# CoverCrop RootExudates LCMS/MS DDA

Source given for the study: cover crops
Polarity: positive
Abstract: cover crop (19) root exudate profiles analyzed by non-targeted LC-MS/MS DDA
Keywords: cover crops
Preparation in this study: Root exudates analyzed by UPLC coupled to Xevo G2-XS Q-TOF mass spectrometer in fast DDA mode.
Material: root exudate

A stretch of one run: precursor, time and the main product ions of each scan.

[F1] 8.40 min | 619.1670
207.067;100.0
149.024;93.3
561.145;27.7
247.097;15.4
355.076;12.5
189.050;11.4
395.133;8.9
189.060;8.5
208.066;8.2
171.043;7.9
190.060;7.5
150.029;6.2
219.103;5.5
339.104;5.4
562.132;4.9
562.152;4.7
171.054;4.5
367.206;4.5

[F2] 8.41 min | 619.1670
207.066;100.0
149.023;98.5
355.088;18.9
561.146;16.7
149.034;14.2
189.058;12.6
247.101;11.4
150.026;5.5
339.085;5.5
561.123;5.5
248.111;4.7
171.038;4.7
297.038;3.8
414.140;3.6
356.099;3.6
366.241;3.6
562.131;3.6
245.081;3.4

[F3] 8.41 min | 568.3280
133.088;100.0
121.065;96.4
105.071;72.0
89.059;68.8
223.111;34.8
447.253;29.9
365.172;29.3
269.156;28.5
299.172;23.2
209.116;22.2
133.098;19.2
225.123;17.0
147.083;16.4
314.191;15.9
131.074;13.4
568.327;13.4
174.097;12.9
253.146;12.9

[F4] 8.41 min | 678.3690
470.205;100.0
429.185;58.5
389.179;45.0
504.294;38.7
343.236;33.3
473.276;33.3
508.303;30.6
371.173;27.0
566.887;26.1
235.130;25.2
648.043;25.2
207.062;24.3
620.224;24.3

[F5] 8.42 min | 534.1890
207.066;100.0
265.105;87.7
506.301;72.6
149.030;63.0
175.118;63.0
450.273;58.9
527.965;50.7
80.051;49.3
328.221;39.7
173.066;38.4
270.112;38.4
273.083;38.4
288.171;38.4
489.082;37.0
229.049;35.6
423.180;35.6
473.164;35.6
89.061;34.3

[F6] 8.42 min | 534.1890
478.272;100.0
451.179;63.4
493.340;59.7
261.117;56.1
376.953;54.9
265.115;51.2
149.022;45.1
442.246;42.7
493.260;42.7
377.278;40.2
450.787;40.2
517.425;39.0
393.182;37.8
126.029;36.6
225.132;36.6
322.260;36.6
329.144;36.6
441.145;35.4

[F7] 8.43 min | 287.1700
171.081;100.0
213.129;82.9
227.142;24.2
214.136;14.9
226.140;10.1
131.084;8.0
269.196;7.9
172.083;6.5
211.116;6.1
214.125;4.9
270.200;4.6
129.071;4.6
117.074;4.3
209.135;4.2
107.086;3.8
105.071;3.3
131.092;3.3
144.098;2.8

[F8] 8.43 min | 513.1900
226.055;100.0
413.804;65.4
499.258;63.0
223.154;58.3
350.264;53.5
207.060;45.2
449.234;44.0
473.213;42.8
139.020;40.4
288.139;39.3
416.297;36.9
189.083;33.3
395.093;33.3
424.169;33.3
116.113;32.1
121.096;30.9
152.110;30.9
377.050;30.9

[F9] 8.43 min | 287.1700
213.129;100.0
171.081;79.6
227.144;14.9
226.134;13.7
227.154;10.7
214.131;8.0
228.150;7.5
172.087;6.8
172.078;6.7
143.089;5.7
178.062;5.5
194.113;4.9
209.134;4.9
185.102;4.7
211.112;4.1
239.164;3.0
131.086;2.9
181.107;2.9

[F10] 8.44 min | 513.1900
226.059;100.0
226.072;47.7
126.011;45.9
289.171;42.2
477.295;42.2
112.123;37.1
239.151;34.5
355.089;34.5
442.268;34.5
188.080;26.7
383.171;25.9
377.149;23.3
126.021;22.4
222.012;22.4
379.136;22.4
473.213;22.4
478.192;22.4
237.115;21.5

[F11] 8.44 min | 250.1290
221.122;100.0
235.141;33.9
222.126;27.4
235.132;20.9
234.138;8.2
233.098;6.7
236.141;6.5
165.072;5.0
236.127;4.7
237.057;4.4
194.063;4.3
98.067;4.3
235.101;4.2
208.116;4.1
111.053;3.9
83.088;3.9
179.088;3.5
240.880;3.5

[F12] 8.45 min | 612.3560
133.086;100.0
121.062;46.5
269.157;45.7
121.070;32.0
89.060;28.8
105.069;22.6
177.111;20.7
491.278;20.0
165.093;16.5
131.069;14.8
147.080;14.1
122.071;11.9
107.058;11.7
541.326;11.7
87.043;10.5
458.060;10.3
209.121;10.2
119.049;10.1

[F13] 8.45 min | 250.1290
221.122;100.0
235.137;28.3
222.130;15.3
222.119;14.9
236.138;6.1
220.122;5.9
235.159;5.9
81.073;5.6
235.126;5.5
134.017;5.1
208.116;5.1
220.109;5.0
159.113;3.9
222.102;3.9
208.089;3.6
93.071;3.3
223.122;3.1
79.050;3.1

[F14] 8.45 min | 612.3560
121.066;100.0
133.086;97.5
269.158;62.9
595.350;45.4
165.094;30.0
105.071;28.7
89.063;27.0
295.174;25.2
147.087;20.3
177.116;20.3
177.106;17.9
131.082;14.9
225.144;14.6
89.057;14.4
223.110;13.9
269.145;13.6
122.073;12.2
491.284;10.3

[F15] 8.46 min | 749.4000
749.409;100.0
429.189;1.9
636.072;1.6
101.095;0.7
702.907;0.7
672.684;0.7
101.060;0.7
260.757;0.7
205.146;0.7
254.891;0.6
89.060;0.6
514.772;0.6
732.966;0.6
437.317;0.6
651.489;0.6
463.164;0.5
688.009;0.5
414.209;0.5

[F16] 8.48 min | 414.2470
291.129;100.0
295.205;27.1
290.134;24.1
231.140;22.0
228.124;21.2
373.225;19.5
255.101;19.0
273.143;19.0
163.968;16.9
271.135;15.7
101.061;15.2
333.175;14.8
135.083;14.0
195.046;14.0
164.965;13.1
216.150;12.7
396.284;12.7
209.174;12.3

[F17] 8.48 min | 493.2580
247.143;100.0
267.146;82.6
219.149;48.6
320.159;42.8
295.150;32.4
352.189;28.1
120.085;27.6
120.078;27.0
171.143;25.0
295.138;25.0
296.149;25.0
199.144;21.6
247.166;20.9
199.156;16.0
219.161;15.4
220.155;15.0
208.147;13.4
301.197;13.1

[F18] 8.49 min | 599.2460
311.126;100.0
312.133;10.7
117.092;7.3
142.940;1.5
175.135;1.1
59.050;1.1

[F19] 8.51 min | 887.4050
887.402;100.0
599.265;42.1
600.260;5.4
311.135;4.7
311.119;3.3
599.302;2.9
600.281;2.0
427.056;1.6
601.257;1.5
599.217;1.0
617.274;0.8
879.835;0.8
234.130;0.8
639.273;0.8
559.291;0.7
601.334;0.7
609.226;0.7
848.398;0.7

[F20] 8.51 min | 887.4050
887.401;100.0
599.263;37.6
600.271;9.1
311.127;6.0
591.953;1.2
232.189;1.0
703.747;0.9
873.014;0.8
312.140;0.8
601.192;0.8
814.310;0.7
545.165;0.6
600.473;0.6
847.397;0.6
505.169;0.6
319.218;0.6
391.171;0.6
424.120;0.6

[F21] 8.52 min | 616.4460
117.091;100.0
175.136;44.6
233.174;22.3
349.304;7.0
260.147;5.5
327.119;5.4
349.256;5.2
291.218;4.9
367.251;4.8
115.076;4.7
311.132;4.7
577.296;4.3
328.118;4.2
535.314;4.0
102.106;3.7
328.102;3.7
425.326;3.3
379.018;3.2

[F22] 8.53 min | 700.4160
133.089;100.0
89.061;78.1
269.158;75.5
683.406;60.4
131.069;42.7
133.082;41.2
177.117;33.1
579.342;26.9
700.419;25.6
147.084;25.4
327.106;22.4
121.068;22.2
175.098;19.4
221.137;15.9
105.078;14.6
223.112;13.6
235.145;12.4
177.107;11.0

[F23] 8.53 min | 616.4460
117.094;100.0
175.136;66.7
233.177;45.2
117.086;38.3
327.106;27.4
177.162;27.2
115.076;16.2
599.432;13.3
329.136;11.6
425.323;10.3
524.623;10.3
251.196;10.1
367.276;9.9
405.167;9.5
59.056;8.9
176.133;8.6
209.139;8.2
59.052;7.8

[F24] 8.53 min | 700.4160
133.086;100.0
700.423;45.4
121.068;36.0
683.389;35.1
89.060;31.5
269.156;28.8
683.418;28.5
177.113;28.5
193.133;25.2
147.077;20.3
579.333;18.7
193.124;18.0
313.180;18.0
225.129;14.0
256.969;13.9
295.171;13.1
165.090;12.7
89.067;11.4

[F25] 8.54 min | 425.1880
138.064;100.0
210.088;53.8
138.073;50.9
110.039;38.8
123.041;32.1
110.033;21.1
237.114;19.9
209.075;18.5
211.099;13.9
209.087;12.3
239.133;10.0
325.170;9.3
295.118;9.3
209.098;7.8
349.190;7.8
386.165;7.1
198.077;6.7
351.195;6.2

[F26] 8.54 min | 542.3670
101.060;100.0
101.068;55.7
102.067;26.5
159.104;18.5
464.339;15.8
59.054;11.5
506.466;11.4
442.800;8.0
147.088;7.7
194.150;7.2
138.100;6.9
117.088;6.8
403.325;6.6
280.111;6.3
466.198;6.3
293.194;5.8
384.271;4.8
506.336;4.8

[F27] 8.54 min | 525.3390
101.063;100.0
102.063;7.0
504.224;6.1
279.228;5.7
467.174;5.7
402.139;5.4
472.273;5.4
301.242;5.3
453.231;4.8
311.133;4.5
196.131;4.3
382.044;4.3
323.083;4.1
466.278;4.1
193.108;4.0
255.209;4.0
117.095;3.8
161.124;3.8

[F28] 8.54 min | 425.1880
138.064;100.0
210.086;41.6
138.074;34.6
209.080;27.9
237.111;20.0
123.039;18.5
325.167;17.0
110.041;13.4
239.129;10.9
211.088;9.8
237.119;8.6
239.119;8.2
385.194;7.5
110.035;7.5
281.178;6.7
299.148;6.5
326.178;6.2
327.182;5.9

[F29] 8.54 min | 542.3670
101.060;100.0
383.225;9.8
296.192;7.1
117.093;6.8
238.223;5.1
159.098;4.8
302.163;4.0
118.050;3.8
428.002;3.6
315.085;3.5
503.228;3.4
504.324;3.2
305.093;3.1
138.090;2.9
420.146;2.8
233.172;2.6
311.119;2.6
425.275;2.6

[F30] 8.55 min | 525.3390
101.061;100.0
101.054;18.4
101.070;14.0
525.335;12.2
451.201;10.2
444.263;8.8
236.958;7.8
339.271;7.8
135.083;7.4
156.107;6.8
231.136;6.0
380.176;6.0
372.121;5.6
489.312;5.6
417.110;5.2
418.084;5.2
459.239;5.2
522.383;5.2

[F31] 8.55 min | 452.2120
411.159;100.0
353.217;84.3
400.203;84.3
319.782;70.6
137.142;68.7
291.107;68.7
307.060;66.7
141.025;60.8
311.144;60.8
306.102;58.8
330.160;58.8
342.074;54.9
419.229;54.9
89.062;52.9
226.933;52.9
237.126;52.9
153.093;51.0
243.009;51.0

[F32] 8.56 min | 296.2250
177.027;100.0
100.114;80.8
281.051;73.7
105.034;48.5
151.148;42.4
195.082;41.4
137.097;38.4
109.105;37.4
272.270;37.4
135.121;35.4
95.093;35.1
254.215;34.3
130.980;33.3
159.019;31.3
149.099;30.3
217.074;29.3
254.150;29.3
159.103;28.3

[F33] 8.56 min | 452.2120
348.232;100.0
411.198;95.7
409.257;85.1
299.203;78.7
411.225;76.6
452.217;76.6
394.106;72.3
218.037;70.2
245.052;68.1
258.184;65.9
271.036;65.9
308.196;63.8
333.963;63.8
281.138;61.7
376.168;61.7
140.071;57.4
343.154;57.4
133.068;55.3

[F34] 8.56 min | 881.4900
881.482;100.0
258.164;3.3
841.221;2.5
573.084;2.1
775.176;2.1
387.089;1.9
589.930;1.9
747.258;1.9
781.921;1.9
843.368;1.9
566.097;1.8
761.679;1.8
596.851;1.8
600.185;1.8
841.962;1.6
738.314;1.6
861.361;1.6
427.034;1.5

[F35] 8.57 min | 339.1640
219.173;100.0
219.181;52.3
258.150;25.7
220.177;15.9
263.141;8.1
193.095;5.7
220.167;5.7
221.116;5.6
191.107;5.1

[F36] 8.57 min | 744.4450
727.424;100.0
133.086;99.4
121.067;73.1
504.308;58.6
89.062;50.9
728.440;40.9
177.111;33.8
309.190;32.9
269.147;30.5
251.146;29.0
220.130;26.3
177.120;24.2
429.192;20.9
147.089;20.3
105.075;19.8
131.085;19.8
255.159;19.6
728.416;17.8

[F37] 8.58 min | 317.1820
271.206;100.0
145.102;52.8
159.118;29.5
243.212;21.4
272.211;16.4
173.132;8.7
227.178;6.0
253.195;5.5
146.104;5.1
147.115;4.7
229.197;4.6
147.125;3.8
187.150;3.6
160.122;3.0
171.118;2.9
107.086;2.4
244.221;2.3
185.130;2.3

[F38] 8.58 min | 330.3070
312.328;100.0
88.075;29.3
106.095;24.5
106.085;20.5
102.096;11.9
102.091;11.5
286.307;11.4
211.200;8.6
211.183;7.7
70.065;7.5
200.202;7.1
286.323;6.5
198.155;6.3
244.175;6.1
185.102;5.7
242.198;5.6
89.080;5.0
132.084;5.0

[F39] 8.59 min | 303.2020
93.071;100.0
107.084;96.1
109.101;88.7
121.100;76.7
149.133;73.0
123.121;67.2
147.118;38.8
159.124;38.5
107.091;37.8
285.229;35.4
105.069;34.9
175.149;34.7
133.108;32.7
215.185;28.6
133.101;28.5
245.196;26.8
135.123;26.4
135.112;25.9

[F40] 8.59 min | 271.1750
159.117;100.0
145.104;75.3
173.131;32.1
157.105;23.8
254.114;23.4
145.097;21.5
239.085;21.2
117.070;19.8
171.124;19.7
225.073;16.6
147.117;14.0
131.087;12.9
144.095;11.9
119.085;10.9
185.134;9.9
228.185;9.7
160.123;9.4
119.092;9.4

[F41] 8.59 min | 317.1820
271.206;100.0
145.101;44.5
159.118;29.6
243.211;21.1
272.209;15.4
227.181;8.4
173.134;5.7
253.198;4.8
146.104;4.5
272.221;4.3
161.134;4.0
229.193;4.0
147.117;3.9
244.215;3.6
197.130;3.3
131.087;3.0
160.123;2.3
105.069;2.1

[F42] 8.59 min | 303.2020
149.132;100.0
159.116;85.4
107.084;80.6
121.102;80.2
107.092;73.6
93.072;73.3
135.114;63.9
257.224;58.5
123.118;57.8
81.071;52.5
119.087;50.7
145.103;48.6
201.168;48.3
147.118;46.4
109.107;46.0
267.213;44.6
109.097;41.9
175.147;41.2

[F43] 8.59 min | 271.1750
145.103;100.0
159.117;72.5
239.094;32.0
173.131;30.2
131.086;22.1
146.105;21.7
147.124;18.3
171.113;17.1
119.087;17.0
225.086;15.9
254.108;15.1
243.213;14.9
229.197;12.9
157.103;12.9
132.091;12.1
129.071;11.9
225.068;11.3
144.094;10.5

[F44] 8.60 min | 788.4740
771.455;100.0
89.061;66.6
133.086;56.9
772.459;53.9
221.142;35.3
269.161;28.9
177.119;24.5
131.073;23.8
313.188;20.5
175.094;19.2
221.136;18.3
722.931;17.9
211.133;16.8
706.818;15.2
105.070;14.8
445.262;14.8
265.160;14.3
134.089;13.7

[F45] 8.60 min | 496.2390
415.158;100.0
490.305;83.6
245.126;80.4
457.273;72.2
221.080;64.0
461.268;64.0
241.971;59.1
210.097;57.4
253.210;54.1
453.662;54.1
215.036;49.2
336.242;49.2
448.053;49.2
318.248;47.6
313.088;44.3
472.051;44.3
397.187;43.9
455.179;42.6

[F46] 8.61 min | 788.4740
133.090;100.0
788.473;64.0
89.066;49.0
772.457;47.0
177.120;46.0
771.462;28.4
177.108;27.9
131.073;25.2
265.164;17.3
105.068;15.5
485.298;15.0
221.140;14.0
343.151;13.8
607.744;13.5
270.153;13.3
105.073;13.3
269.149;13.1
121.065;12.1

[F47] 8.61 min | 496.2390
210.090;100.0
456.221;74.4
437.275;70.3
433.367;48.2
211.091;45.5
375.124;42.7
223.097;38.6
409.129;38.6
276.211;37.2
350.405;37.2
402.193;35.8
404.269;35.8
331.212;34.4
156.070;33.1
180.144;33.1
252.117;33.1
479.307;33.1
105.065;31.7

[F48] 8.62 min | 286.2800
268.306;100.0
57.072;32.4
203.046;30.0
165.071;29.4
217.093;25.8
105.034;24.0
190.082;22.8
71.088;19.2
269.160;18.0
144.998;16.8
92.061;16.2
95.049;15.0
192.131;15.0
269.043;15.0
201.119;14.4
238.155;14.4
159.099;13.8
189.084;13.8

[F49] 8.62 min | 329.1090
159.045;100.0
105.034;93.1
159.053;34.9
105.042;22.8
131.050;16.5
225.139;16.3
119.086;16.3
233.113;15.6
223.113;14.4
225.125;14.3
160.044;13.0
163.088;12.3
195.126;12.0
241.122;11.8
208.089;11.1
312.337;11.1
167.084;10.9
195.115;10.2

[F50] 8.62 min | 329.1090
159.047;100.0
241.126;62.6
105.033;46.4
195.122;22.1
312.271;20.8
225.134;16.9
160.053;15.7
165.065;12.4
173.056;12.4
163.078;12.0
224.121;10.7
312.285;9.0
135.082;8.7
301.148;8.7
241.083;8.3
270.191;8.3
117.069;8.1
181.095;7.9

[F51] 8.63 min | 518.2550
428.327;100.0
379.327;52.8
392.145;46.2
441.810;45.1
299.087;39.6
482.322;38.5
217.083;33.0
482.195;33.0
379.087;30.8
438.045;30.8
396.120;29.7
464.214;28.6
379.127;27.5
121.071;26.4
159.114;26.4
307.795;26.4
457.230;26.4
477.204;26.4

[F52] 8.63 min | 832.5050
832.511;100.0
815.477;12.5
816.495;12.0
269.153;10.1
133.087;9.3
175.097;8.3
621.388;8.3
816.473;8.2
177.113;7.2
221.149;6.4
655.030;6.3
251.151;5.7
341.201;5.4
217.123;5.4
133.093;5.1
353.216;5.0
219.121;4.9
255.165;4.9

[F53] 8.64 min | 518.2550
214.129;100.0
343.127;64.5
377.152;51.6
396.171;37.6
377.296;35.5
292.071;34.4
335.283;32.3
369.988;31.2
237.047;30.1
450.830;30.1
473.270;30.1
249.199;29.0
282.166;29.0
324.139;29.0
330.211;28.0
133.085;26.9
257.152;26.9
266.183;26.9

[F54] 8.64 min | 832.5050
832.506;100.0
815.480;57.6
177.114;26.0
359.123;26.0
223.128;24.4
133.088;21.1
133.098;20.5
89.062;19.3
117.096;18.1
798.165;18.1
313.188;17.8
816.485;17.2
227.141;14.2
241.125;11.8
265.174;11.2
353.208;10.9
514.321;10.9
530.230;10.9

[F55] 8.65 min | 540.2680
441.798;100.0
181.140;70.8
251.195;66.1
240.177;64.6
490.048;63.1
343.123;55.4
447.676;50.8
472.272;50.8
241.034;43.1
378.233;43.1
242.275;41.6
315.130;41.6
319.373;40.0
434.490;40.0
182.064;38.5
236.203;38.5
361.256;38.5
419.159;38.5

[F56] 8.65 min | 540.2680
133.088;100.0
500.271;66.6
511.280;52.4
208.186;45.2
243.294;44.0
273.131;44.0
367.846;38.1
505.272;36.9
250.006;35.7
133.107;34.5

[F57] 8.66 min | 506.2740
365.195;100.0
333.172;55.1
305.175;43.9
337.205;24.6
366.203;19.5
306.180;17.9
337.117;13.7
369.223;12.2
347.196;12.1
273.147;11.6
277.181;8.8
366.193;7.3
287.182;6.3
429.248;6.1
274.152;5.8
337.190;5.7
287.163;5.3
309.931;5.0

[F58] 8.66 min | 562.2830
407.221;100.0
429.301;56.3
337.117;52.9
166.086;44.8
333.175;43.7
528.388;42.5
314.173;41.4
456.238;37.9
472.290;37.9
523.308;34.5
435.088;33.3
435.209;32.2
527.257;32.2
298.069;31.0
517.213;31.0
88.024;29.9
221.000;29.9
287.093;29.9

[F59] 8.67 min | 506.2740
365.194;100.0
305.176;92.6
333.172;49.8
337.200;26.7
397.225;18.6
277.179;17.8
366.197;13.5
334.171;12.7
306.188;10.1
347.189;9.8
429.248;9.4
273.147;8.6
334.186;8.6
337.110;7.0
366.213;6.7
278.186;6.4
301.140;6.2
337.221;4.3

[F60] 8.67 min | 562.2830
325.172;100.0
371.247;94.2
149.019;86.6
287.154;77.0
438.112;67.3
453.033;55.8
453.213;53.9
511.672;51.9
443.203;50.0
241.129;48.1
481.258;48.1

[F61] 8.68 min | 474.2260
393.119;100.0
309.158;54.0
351.134;49.6
189.023;47.4
433.199;43.5
415.741;37.0
263.082;36.2
311.268;34.8
394.090;31.8
175.016;30.3
445.748;29.6
351.091;28.1
347.154;27.4
457.242;27.4
267.124;26.6
444.771;24.4
434.177;20.7
421.079;19.2

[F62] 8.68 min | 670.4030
482.311;100.0
252.196;99.1
238.181;57.4
496.325;56.2
152.107;49.0
401.218;36.2
652.409;35.8
138.094;32.0
227.129;29.0
483.311;28.1
500.325;20.1
152.115;19.2
270.204;18.5
415.227;15.4
156.102;13.2
383.209;13.0
653.393;13.0
553.328;12.6

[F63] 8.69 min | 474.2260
394.115;100.0
351.134;90.2
294.182;78.7
393.119;78.7
287.145;73.8
434.202;73.8
457.280;55.7
309.209;50.8
427.268;44.2
144.071;42.6
234.110;42.6
338.746;42.6
305.181;41.0
340.816;41.0
225.118;39.3
262.116;39.3
325.159;39.3
386.219;39.3

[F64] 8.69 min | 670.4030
252.197;100.0
482.312;65.2
152.107;44.0
496.331;38.4
652.410;26.5
401.219;26.2
238.180;21.9
552.325;19.5
670.411;17.7
227.130;17.7
483.313;15.6
383.206;14.7
253.204;13.9
170.120;12.4
497.335;12.0
213.112;11.5
415.232;10.4
653.423;10.0

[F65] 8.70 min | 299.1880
100.076;100.0
186.224;14.3
153.069;12.6
282.059;10.5
159.191;7.8
101.061;7.1
137.139;6.9
184.129;6.9
158.193;6.8
131.089;6.5
187.235;5.8
265.224;5.7
113.043;5.5
153.055;5.5
134.105;5.4
181.081;5.2
210.109;4.9
281.062;4.9

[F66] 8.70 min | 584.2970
485.294;100.0
424.753;97.8
523.383;91.3
133.104;87.0
435.209;84.8
397.865;82.6
545.176;82.6
355.182;76.1
267.203;73.9
567.229;69.6
531.700;67.4
314.237;65.2
355.090;65.2
229.096;63.0
430.886;63.0
226.153;60.8
362.269;60.8
561.922;60.8

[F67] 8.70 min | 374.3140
240.270;100.0
133.065;47.5
105.072;23.5
106.074;11.0
293.102;10.5
185.102;10.1
241.275;8.3
275.190;7.6
71.092;6.7
241.285;6.0
227.119;5.9
291.134;5.6
333.173;5.6
142.043;5.3
314.259;5.3
357.210;5.1
151.073;4.8
269.311;4.8

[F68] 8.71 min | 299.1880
100.077;100.0
158.191;37.0
186.219;32.9
282.059;31.0
159.192;23.3
186.229;15.6
156.093;15.4
239.149;14.4
257.143;10.9
187.221;9.5
257.091;9.1
187.232;8.8
146.098;7.8
282.137;7.4
258.192;7.2
173.023;6.5
85.066;6.3
185.135;6.1

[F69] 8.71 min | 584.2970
373.150;100.0
489.319;63.0
518.285;53.4
96.921;50.7
387.165;46.6
267.880;41.1
337.217;41.1
373.263;41.1
411.193;41.1
438.269;41.1
288.158;39.7
566.215;39.7
307.131;38.4
543.279;38.4
105.067;35.6
566.270;35.6
89.059;34.3
253.044;34.3

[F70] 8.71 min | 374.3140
240.272;100.0
133.067;75.2
240.264;41.6
105.071;33.0
241.269;29.0
268.302;25.3
241.121;24.4
204.086;21.2
81.073;17.1
333.207;16.8
294.863;15.5
97.075;14.3
255.112;13.9
222.106;13.6
374.310;13.3
268.310;13.0
301.144;10.8
333.192;10.5

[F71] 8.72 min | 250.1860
221.132;100.0
235.137;99.6
235.149;70.2
135.122;56.0
151.027;47.0
222.138;46.1
218.094;45.6
121.103;44.0
173.098;41.1
222.128;40.9
121.110;35.4
235.128;32.0
95.054;31.4
97.065;31.4
135.112;31.1
182.156;30.6
140.111;29.9
194.107;29.1

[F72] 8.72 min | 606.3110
524.263;100.0
164.080;81.0
133.082;69.9
458.243;54.0
570.292;52.4
428.254;49.2
348.133;47.6
251.070;46.0
323.195;44.5
334.158;44.5
353.028;44.5
344.024;42.9
490.311;42.9
528.265;39.7
550.808;39.7
302.152;38.1
565.278;38.1
523.962;36.5

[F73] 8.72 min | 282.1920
266.111;100.0
266.126;45.4
251.098;41.8
253.194;38.4
251.084;36.4
238.088;34.1
253.186;26.4
135.120;24.3
172.116;20.5
238.168;18.5
109.106;16.7
107.092;15.9
266.303;15.2
134.095;14.4
241.113;13.7
267.067;13.3
236.077;11.4
267.040;11.0

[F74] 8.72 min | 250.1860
221.120;100.0
235.134;78.1
235.143;57.3
235.065;42.6
135.119;42.0
182.168;35.6
121.101;33.8
107.086;33.5
96.098;33.0
222.137;32.4
231.119;31.9
79.054;31.4
236.137;29.2
91.051;27.7
111.039;27.7
95.087;26.6
166.127;25.0
220.112;22.3
